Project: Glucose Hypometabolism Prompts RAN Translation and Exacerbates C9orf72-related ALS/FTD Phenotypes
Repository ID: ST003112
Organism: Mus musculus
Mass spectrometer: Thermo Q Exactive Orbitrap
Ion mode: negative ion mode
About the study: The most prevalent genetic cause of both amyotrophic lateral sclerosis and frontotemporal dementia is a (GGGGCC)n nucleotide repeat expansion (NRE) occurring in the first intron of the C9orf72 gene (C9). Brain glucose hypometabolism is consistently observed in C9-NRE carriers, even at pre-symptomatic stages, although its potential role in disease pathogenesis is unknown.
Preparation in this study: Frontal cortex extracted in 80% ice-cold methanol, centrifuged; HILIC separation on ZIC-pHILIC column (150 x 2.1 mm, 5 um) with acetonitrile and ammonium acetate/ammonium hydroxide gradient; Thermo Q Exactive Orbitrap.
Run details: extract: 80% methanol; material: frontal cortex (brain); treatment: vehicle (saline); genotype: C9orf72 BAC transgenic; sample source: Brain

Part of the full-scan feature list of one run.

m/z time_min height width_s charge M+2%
470.920 13.38 4.7e4 22 - -
374.846 13.38 2.7e4 23 - -
166.975 13.38 2.7e4 6 - -
157.014 13.38 2.5e4 28 - -
274.872 13.38 2.0e4 33 - -
392.857 13.38 1.9e4 27 - -
192.066 13.38 1.8e4 49 - -
202.026 13.38 1.7e4 8 - -
125.900 13.40 5.4e4 32 - -
404.053 13.40 3.5e4 49 - -
128.040 13.40 2.4e4 14 - -
462.934 13.40 1.7e4 9 - -
166.022 13.42 1.8e4 30 - -
260.910 13.44 2.9e4 48 - -
99.020 13.44 2.8e4 260 - -
358.887 13.44 1.9e4 38 - -
373.065 13.46 2.6e5 12 1 -
314.880 13.46 1.4e5 27 - -
297.070 13.46 9.0e4 10 - -
415.021 13.46 6.4e4 10 - -
298.931 13.46 3.2e4 51 - -
236.903 13.46 2.9e4 32 - -
270.986 13.46 1.9e4 30 - -
189.004 13.48 1.0e5 13 - -
402.995 13.48 4.9e4 14 - -
395.047 13.48 4.3e4 13 - -
505.988 13.48 3.8e4 25 - -
195.030 13.48 3.7e4 36 - -
257.078 13.48 3.1e4 9 - -
256.950 13.48 2.6e4 50 - -
229.035 13.48 2.5e4 17 - -
346.055 13.48 1.8e4 36 - -
165.019 13.51 2.4e5 25 - -
128.038 13.51 3.9e4 5 - -
159.103 13.51 2.3e4 98 - -
504.867 13.51 1.9e4 29 - -
417.029 13.51 1.8e4 6 - -
535.118 13.53 4.1e4 13 - -
146.009 13.53 2.8e4 14 - -
256.236 13.53 2.6e4 102 - -
486.855 13.53 2.0e4 28 - -
332.890 13.53 1.8e4 23 - -
318.094 13.55 5.2e4 12 - -
372.857 13.55 3.0e4 39 - -
414.977 13.57 1.3e5 12 - -
341.025 13.57 5.4e4 13 - -
225.985 13.57 5.1e4 13 - -
432.987 13.57 4.6e4 12 - -
519.052 13.57 2.6e4 9 - -
272.924 13.57 2.2e4 39 - -
128.072 13.57 2.1e4 69 - -
356.999 13.59 1.6e5 32 - -
318.989 13.59 3.6e4 12 - -
492.954 13.59 2.7e4 13 - -
373.100 13.59 2.3e4 8 - -
510.965 13.59 2.1e4 12 - -
378.981 13.61 3.3e4 14 - -
288.084 13.61 1.8e4 13 - -
261.073 13.64 2.6e5 10 1 -
243.062 13.64 9.2e4 10 - -
481.050 13.64 7.1e4 14 - -
175.036 13.64 3.5e4 12 - -
135.024 13.64 2.8e4 22 - -
390.953 13.64 2.6e4 32 - -
316.981 13.64 1.7e4 24 - -
309.992 13.66 3.2e4 20 - -
544.920 13.66 2.3e4 17 - -
465.946 13.66 2.2e4 20 - -
239.003 13.66 1.8e4 18 - -
310.988 13.68 1.3e5 20 - -
387.969 13.68 7.1e4 20 - -
127.004 13.68 5.8e4 16 - -
200.056 13.68 4.1e4 35 - -
388.966 13.70 2.7e5 20 1 -
466.943 13.70 1.1e5 18 1 -
633.126 13.70 5.1e4 14 - -
371.538 13.70 3.2e4 13 - -
338.887 13.70 2.6e4 44 - -
655.108 13.70 1.9e4 11 - -
421.075 13.70 1.7e4 9 - -
305.069 13.72 2.2e5 13 2 -
160.025 13.72 7.6e4 30 - -
338.066 13.72 3.6e4 13 - -
127.897 13.72 3.0e4 83 - -
119.030 13.72 2.9e4 29 - -
176.020 13.72 2.6e4 14 - -
272.000 13.75 1.5e5 15 - -
304.079 13.75 1.3e5 13 1 -
278.920 13.75 2.9e4 53 - -
200.986 13.75 2.9e4 25 - -
137.987 13.75 2.5e4 46 - -
306.069 13.75 2.3e4 9 - -
709.121 13.75 2.0e4 13 - -
211.025 13.75 1.8e4 39 - -
229.046 13.77 1.7e5 12 1 -
356.898 13.77 4.0e4 46 - -
135.034 13.77 2.3e4 24 - -
328.058 13.77 2.1e4 51 - -
154.982 13.77 1.8e4 7 - -
137.036 13.79 6.2e4 8 - -
127.004 13.79 5.5e4 15 - -
262.963 13.79 5.2e4 15 - -
198.992 13.79 1.9e4 12 - -
190.036 13.81 9.7e4 12 - -
175.946 13.81 5.2e4 41 - -
113.036 13.81 5.0e4 263 - -
340.940 13.81 3.3e4 16 - -
294.880 13.81 3.3e4 33 - -
137.940 13.81 2.0e4 28 - -
217.072 13.81 1.8e4 64 - -
147.049 13.81 1.8e4 51 - -
348.912 13.83 1.8e5 35 1 11
408.879 13.83 8.5e4 35 1 -
390.868 13.83 7.8e4 37 - -
426.889 13.83 7.4e4 35 1 -
202.943 13.83 5.7e4 43 - -
313.890 13.83 5.1e4 34 - -
176.944 13.83 3.4e4 41 - -
171.020 13.83 2.8e4 131 - -
236.910 13.83 2.6e4 35 - -
416.864 13.83 1.9e4 21 - -
317.099 13.86 9.3e4 12 - -
253.924 13.86 8.7e4 34 1 -
507.140 13.86 7.1e4 13 - -
182.997 13.86 6.4e4 19 - -
270.935 13.86 6.2e4 35 - -
254.921 13.86 6.0e4 33 - -
139.007 13.86 5.9e4 44 - -
308.072 13.86 3.7e4 46 - -
231.949 13.86 2.4e4 39 - -
334.089 13.86 1.9e4 16 - -
135.945 13.88 4.1e4 41 - -
282.029 13.88 3.3e4 13 - -
280.013 13.88 1.7e4 11 - -
154.975 13.90 1.3e5 11 - -
307.080 13.90 7.9e4 44 - -
235.913 13.90 4.0e4 35 - -
204.938 13.90 3.2e4 38 - -
314.888 13.90 2.9e4 30 - -
380.869 13.90 2.0e4 43 - -
310.902 13.90 1.8e4 24 - -
259.013 13.92 2.1e5 15 1 -
209.030 13.92 7.0e4 68 - -
206.030 13.92 5.9e4 16 - -
260.976 13.92 5.5e4 77 - -
232.952 13.92 4.2e4 9 - -
310.930 13.92 3.0e4 9 - -
282.957 13.92 2.6e4 70 - -
210.931 13.92 1.8e4 24 - -
195.992 13.94 7.0e4 11 - -
229.954 13.94 5.2e4 42 - -
254.991 13.94 5.1e4 11 - -
366.937 13.94 2.3e4 5 - -
120.012 13.94 2.3e4 17 - -
215.056 13.94 2.0e4 35 - -
115.040 13.97 2.0e5 49 1 -
218.013 13.97 7.9e4 9 - -
276.931 13.97 4.9e4 144 - -
254.034 13.97 4.1e4 10 - -
158.910 13.97 2.4e4 37 - -
340.923 13.97 2.2e4 46 - -
332.021 13.97 2.1e4 12 - -
192.034 13.97 1.9e4 42 - -
390.981 13.99 3.8e4 52 - -
254.960 13.99 1.8e4 20 - -
313.004 14.01 6.1e4 44 - -
118.998 14.01 5.4e4 13 - -
459.066 14.01 5.2e4 10 - -
203.056 14.01 3.9e4 35 - -
131.082 14.01 3.2e4 17 - -
489.076 14.03 6.6e4 14 - -
149.009 14.03 4.5e4 13 - -
148.040 14.03 1.9e4 47 - -
588.075 14.05 6.8e4 12 - -
318.094 14.05 2.1e4 22 - -
480.022 14.05 1.8e4 13 - -
511.105 14.07 3.5e4 13 - -
539.004 14.07 3.2e4 14 - -
485.034 14.07 2.9e4 17 - -
169.062 14.07 2.8e4 318 - -
459.038 14.07 1.8e4 13 - -
461.027 14.10 2.2e5 15 1 -
443.016 14.10 2.2e5 15 1 29
122.025 14.10 1.7e5 32 - -
381.061 14.10 4.0e4 14 - -
165.040 14.10 2.7e4 69 - -
112.015 14.10 2.4e4 57 - -
132.868 14.10 2.3e4 17 - -
181.014 14.12 1.3e5 30 - -
125.900 14.12 5.8e4 38 - -
403.009 14.12 5.1e4 11 - -
495.110 14.12 3.7e4 14 - -
198.954 14.12 3.2e4 164 - -
341.039 14.12 2.7e4 11 - -
651.138 14.12 2.5e4 8 - -
163.051 14.12 2.2e4 10 - -
493.095 14.12 2.0e4 11 - -
163.004 14.12 1.8e4 102 - -
629.156 14.14 1.0e5 9 1 -
423.042 14.14 7.5e4 14 - -
332.031 14.14 6.6e4 13 - -
75.773 14.14 5.5e4 15 - -
165.067 14.14 4.4e4 323 - -
400.066 14.14 4.0e4 13 - -
347.047 14.14 3.8e4 13 - -
407.068 14.14 3.0e4 13 - -
226.036 14.14 2.8e4 17 - -
479.037 14.14 2.8e4 13 - -
426.022 14.14 2.3e4 26 - -
165.056 14.14 2.1e4 262 - -
181.062 14.14 1.9e4 160 - -
219.175 14.14 1.8e4 13 - -
241.083 14.14 1.7e4 8 - -
125.024 14.16 8.3e4 279 - -
665.068 14.16 5.7e4 13 - -
475.086 14.16 2.7e4 14 - -
175.998 14.16 2.1e4 11 - -
534.044 14.16 2.1e4 15 - -
139.999 14.16 1.9e4 107 - -
172.098 14.16 1.8e4 55 - -
353.004 14.18 2.0e5 11 1 -
303.097 14.18 8.9e4 11 - -
303.106 14.18 5.0e4 18 - -
195.906 14.18 4.5e4 77 - -
443.098 14.18 4.4e4 17 - -
467.006 14.18 3.0e4 14 - -
182.046 14.18 2.8e4 44 - -
120.994 14.18 2.5e4 17 - -
408.891 14.18 2.2e4 79 - -
218.006 14.18 2.0e4 32 - -
441.082 14.18 1.8e4 8 - -
502.983 14.18 1.8e4 15 - -
555.026 14.20 3.7e4 23 - -
329.028 14.20 2.8e4 10 - -
429.051 14.20 2.3e4 11 - -
142.014 14.20 2.1e4 59 - -
187.061 14.20 1.7e4 76 - -
127.004 14.22 6.8e4 19 - -
87.020 14.22 4.1e4 263 - -
227.201 14.22 2.0e4 133 - -
332.532 14.22 1.8e4 8 - -
92.975 14.24 2.1e4 110 - -
112.986 14.26 2.7e5 54 - -
243.062 14.26 2.3e4 9 - -
159.114 14.29 1.4e5 14 1 -
593.158 14.29 5.1e4 10 - -
253.924 14.31 2.6e4 14 - -
426.890 14.31 2.4e4 9 - -
387.045 14.31 2.2e4 9 - -
260.077 14.31 2.1e4 8 - -
229.046 14.33 2.1e5 10 1 7
234.914 14.33 1.4e5 14 - -
330.902 14.33 1.3e5 12 - -
312.891 14.33 1.1e5 12 - -
208.934 14.33 4.3e4 17 - -
408.879 14.33 2.7e4 9 - -
198.992 14.33 2.1e4 37 - -
331.901 14.33 2.1e4 12 - -
175.946 14.33 2.0e4 18 - -
258.975 14.33 1.9e4 119 - -
223.025 14.33 1.9e4 14 - -
348.912 14.35 5.4e4 13 - -
263.952 14.35 2.2e4 9 - -
390.869 14.35 2.1e4 12 - -
337.898 14.35 2.1e4 22 - -
197.009 14.35 2.0e4 45 - -
194.906 14.37 2.0e5 97 - -
340.931 14.37 1.0e5 11 - -
125.900 14.37 4.8e4 5 - -
306.005 14.37 3.7e4 12 - -
254.991 14.37 2.9e4 12 - -
139.040 14.37 2.7e4 21 - -
128.040 14.37 2.3e4 25 - -
457.050 14.37 2.2e4 5 - -
269.941 14.37 1.9e4 36 - -
140.046 14.37 1.8e4 238 - -
262.953 14.39 2.6e5 12 - -
210.972 14.39 1.6e5 15 - -
471.065 14.39 1.1e5 9 1 -
272.883 14.39 1.1e5 94 - -
366.927 14.39 1.1e5 13 1 -
168.981 14.39 9.3e4 14 - -
127.003 14.39 5.8e4 7 - -
444.904 14.39 3.9e4 9 - -
351.057 14.39 3.3e4 11 - -
365.930 14.39 2.7e4 12 - -
132.995 14.39 2.7e4 15 - -
273.883 14.39 2.7e4 72 - -
289.949 14.39 2.5e4 15 - -
264.950 14.39 1.8e4 7 - -
288.950 14.42 2.2e5 15 - -
322.929 14.42 7.2e4 11 - -
287.953 14.42 5.7e4 13 - -
270.938 14.42 2.5e4 16 - -
226.942 14.42 2.4e4 8 - -
186.965 14.42 2.2e4 17 - -
400.907 14.42 1.9e4 9 - -
228.921 14.42 1.8e4 13 - -
463.999 14.42 1.7e4 15 - -
442.017 14.44 2.5e5 17 - -
244.952 14.44 1.1e5 11 - -
209.976 14.44 4.1e4 13 - -
604.070 14.46 1.6e5 13 1 -
387.035 14.46 7.7e4 12 - -
122.025 14.48 1.7e5 5 - -
275.017 14.48 8.6e4 19 - -
386.986 14.48 2.2e4 34 - -
194.937 14.51 1.9e5 11 - -
264.942 14.51 1.3e5 8 - -
254.911 14.51 1.0e5 13 - -
404.043 14.51 5.5e4 15 - -
272.914 14.51 5.1e4 9 - -
200.945 14.51 5.0e4 15 - -
357.998 14.51 4.3e4 15 - -
196.932 14.51 2.4e4 5 - -
452.876 14.51 2.3e4 9 - -
118.942 14.51 2.1e4 9 - -
282.948 14.51 2.0e4 12 - -
223.082 14.51 1.8e4 68 - -
330.892 14.53 2.2e5 13 1 15
216.909 14.53 1.2e5 11 - -
253.914 14.53 9.2e4 12 - -
196.923 14.53 8.2e4 8 - -
288.987 14.53 6.0e4 11 - -
167.504 14.53 5.3e4 13 - -
175.937 14.53 5.0e4 12 - -
216.919 14.53 4.6e4 13 - -
125.900 14.53 4.2e4 16 - -
408.869 14.53 3.6e4 11 - -
254.904 14.53 3.0e4 11 - -
286.971 14.53 2.7e4 11 - -
312.882 14.53 2.0e4 13 - -
272.922 14.55 2.6e5 13 - -
271.925 14.55 2.5e5 13 1 8
426.879 14.55 1.1e5 15 1 21
187.025 14.55 1.1e5 13 - -
178.963 14.55 5.7e4 12 - -
97.959 14.55 4.5e4 13 - -
218.944 14.55 4.4e4 11 - -
238.901 14.55 2.2e4 12 - -
158.009 14.57 8.6e4 21 - -
344.029 14.57 8.3e4 8 - -
119.030 14.59 3.0e4 38 - -
138.987 14.59 2.4e4 103 - -
89.046 14.62 2.1e4 38 - -
122.025 14.64 1.7e5 11 - -
274.057 14.64 2.0e4 9 - -
246.062 14.66 2.2e5 11 1 -
229.954 14.66 5.3e4 41 - -
336.898 14.68 9.1e4 87 1 -
202.943 14.68 6.8e4 35 - -
228.051 14.68 6.3e4 9 - -
139.007 14.68 5.0e4 44 - -
175.946 14.68 2.3e4 16 - -
231.949 14.68 2.2e4 40 - -
215.056 14.68 1.9e4 37 - -
293.045 14.71 1.8e5 11 1 -
312.891 14.71 1.3e5 19 - -
350.860 14.71 3.0e4 93 - -
408.879 14.71 2.7e4 19 - -
204.938 14.71 2.6e4 40 - -
138.963 14.71 2.3e4 13 - -
122.025 14.73 1.7e5 8 - -
128.040 14.73 2.2e4 16 - -
330.901 14.75 1.5e5 19 1 12
348.912 14.75 6.7e4 20 - -
125.900 14.75 4.3e4 21 - -
390.868 14.75 2.5e4 19 - -
390.913 14.77 6.7e4 13 1 -
138.966 14.77 3.6e4 8 - -
138.927 14.77 3.0e4 11 - -
254.921 14.77 2.7e4 24 - -
335.902 14.77 2.4e4 36 - -
79.957 14.77 2.1e4 12 - -
468.890 14.77 1.9e4 8 - -
235.913 14.77 1.9e4 20 - -
254.884 14.77 1.9e4 19 - -
253.924 14.79 3.8e4 20 - -
270.934 14.79 3.1e4 20 - -
328.044 14.79 2.7e4 11 - -
474.842 14.79 2.2e4 17 - -
128.030 14.79 2.2e4 42 - -
234.914 14.82 1.7e5 20 - -
307.080 14.82 6.9e4 23 1 -
139.970 14.82 5.9e4 12 - -
484.879 14.82 4.3e4 21 - -
426.890 14.82 2.4e4 16 - -
313.890 14.82 2.2e4 17 - -
292.891 14.82 1.9e4 17 - -
310.902 14.84 3.7e4 21 - -
308.072 14.84 2.8e4 23 - -
414.876 14.84 2.6e4 20 - -
219.051 14.84 2.4e4 24 - -
396.865 14.84 1.8e4 17 - -
404.131 14.86 5.8e4 12 - -
200.986 14.86 4.2e4 16 - -
525.019 14.86 3.1e4 16 - -
210.931 14.88 3.8e4 19 - -
119.031 14.88 3.2e4 23 - -
119.031 14.88 2.4e4 8 - -
